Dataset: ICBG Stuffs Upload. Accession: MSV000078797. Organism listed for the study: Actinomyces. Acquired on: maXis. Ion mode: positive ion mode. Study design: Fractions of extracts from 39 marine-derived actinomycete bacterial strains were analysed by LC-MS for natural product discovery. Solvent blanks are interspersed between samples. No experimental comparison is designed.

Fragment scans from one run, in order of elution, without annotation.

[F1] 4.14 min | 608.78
140.10 63
171.08 100
189.08 78
234.09 68
330.17 60
411.17 70
496.22 61
541.24 62
548.18 61
596.26 77

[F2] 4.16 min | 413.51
75.35 38
120.08 100
130.07 38
181.36 40
203.08 38
227.11 38
268.11 39
294.64 40
296.09 61
376.19 36

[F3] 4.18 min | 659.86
143.08 100
143.12 74
144.13 39
155.08 42
171.07 92
197.10 43
294.15 42
343.12 43
408.17 48
474.76 40

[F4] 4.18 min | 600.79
120.08 65
157.10 55
171.08 78
173.09 100
228.09 52
284.16 48
354.21 43
371.15 45
428.18 50
541.22 56

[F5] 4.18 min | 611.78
98.43 36
120.08 100
171.08 52
172.08 48
284.17 53
349.15 35
353.08 36
376.15 40
545.27 35
559.26 40

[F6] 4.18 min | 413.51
120.08 100
177.10 42
216.09 31
254.11 38
255.11 27
258.60 27
288.12 35
302.13 29
324.63 27
367.14 31

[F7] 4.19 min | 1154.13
113.07 46
234.11 45
544.25 44
555.76 45
819.34 50
913.79 56
943.99 76
944.99 100
1027.84 56
1058.55 49

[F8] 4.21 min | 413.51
116.07 26
120.08 100
121.08 23
123.47 24
213.17 24
215.59 27
227.73 23
232.59 23
352.88 29
358.86 27

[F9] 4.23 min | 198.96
122.95 100
129.65 33
134.94 49
138.95 42
140.96 37
156.97 66
158.96 38
172.55 28
174.97 40
176.98 42

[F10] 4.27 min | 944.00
171.08 51
189.10 100
240.13 56
354.22 53
375.66 52
525.28 56
576.22 52
711.86 52
719.26 52
941.94 53

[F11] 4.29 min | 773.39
105.75 24
159.70 25
169.14 24
268.31 23
286.14 100
289.15 28
458.70 23
460.25 26
597.36 23
743.62 25

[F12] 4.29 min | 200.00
138.97 100
139.95 38
140.96 85
156.96 61
157.97 36
158.96 34
158.99 41
163.96 44
176.98 51
184.98 34

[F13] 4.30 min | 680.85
80.22 33
98.17 34
163.48 29
171.08 100
173.46 33
179.16 30
399.17 30
411.80 30
500.25 38
506.89 32

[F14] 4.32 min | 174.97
47.57 31
103.89 35
116.93 73
120.94 44
124.98 35
134.94 62
138.95 53
142.98 35
156.97 53
174.97 100

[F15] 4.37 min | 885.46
168.09 44
243.13 40
266.11 50
337.19 100
422.20 97
535.30 90
618.81 39
618.85 41
712.00 44
789.52 52

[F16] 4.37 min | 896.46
138.03 35
153.10 33
153.84 42
270.16 36
454.23 39
487.73 35
750.66 34
813.43 47
837.46 33
896.45 100

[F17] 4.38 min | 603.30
169.13 54
171.08 79
189.24 56
337.19 63
395.99 57
450.22 100
455.52 65
526.75 54
561.31 57
581.29 61

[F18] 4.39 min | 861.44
173.09 82
183.15 81
226.12 65
254.15 70
325.16 80
337.19 86
571.33 78
762.33 65
840.43 77
861.43 100

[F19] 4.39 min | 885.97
171.07 41
226.12 55
266.12 54
320.17 40
337.18 88
365.18 40
394.21 46
422.20 100
618.33 60
618.83 67

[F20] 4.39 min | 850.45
171.08 48
173.09 33
337.19 100
365.18 36
369.20 38
422.20 70
422.25 33
534.77 34
582.81 44
631.17 44

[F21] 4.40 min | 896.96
143.08 23
169.14 23
255.09 25
266.11 32
418.24 23
499.00 24
525.73 24
642.36 33
888.42 31
896.95 100

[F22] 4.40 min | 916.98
155.08 78
167.94 72
337.20 76
368.24 71
399.18 72
422.20 100
464.25 72
485.25 76
646.84 74
789.98 97

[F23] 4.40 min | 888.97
137.09 31
187.11 41
190.08 34
318.96 35
337.23 63
380.17 37
422.20 100
609.33 41
868.33 38
888.96 70

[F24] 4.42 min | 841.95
143.08 46
169.13 78
171.08 54
266.12 68
337.19 63
338.20 56
365.19 56
422.21 100
423.20 78
538.30 54

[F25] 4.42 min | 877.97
96.08 38
169.13 36
225.10 35
321.83 34
337.18 71
415.16 32
422.20 100
642.82 41
706.21 33
712.27 40

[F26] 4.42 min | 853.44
201.08 28
244.14 30
266.11 63
284.11 38
365.18 41
582.81 46
716.27 30
750.43 34
751.42 33
853.44 100

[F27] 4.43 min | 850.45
124.74 54
288.18 50
337.19 100
365.18 57
421.13 50
422.21 90
423.21 79
439.23 57
658.33 57
812.43 53

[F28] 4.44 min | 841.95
169.13 42
171.08 36
173.09 35
266.11 58
337.19 100
338.19 27
365.19 28
394.19 26
422.20 80
574.80 33

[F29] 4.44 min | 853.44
155.08 27
171.08 32
270.31 25
337.19 80
422.20 38
575.82 26
643.78 28
750.43 40
777.75 25
853.45 100

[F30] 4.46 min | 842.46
169.13 43
171.08 38
173.09 39
266.11 75
337.19 100
338.22 37
365.18 57
365.21 62
422.20 91
575.33 35
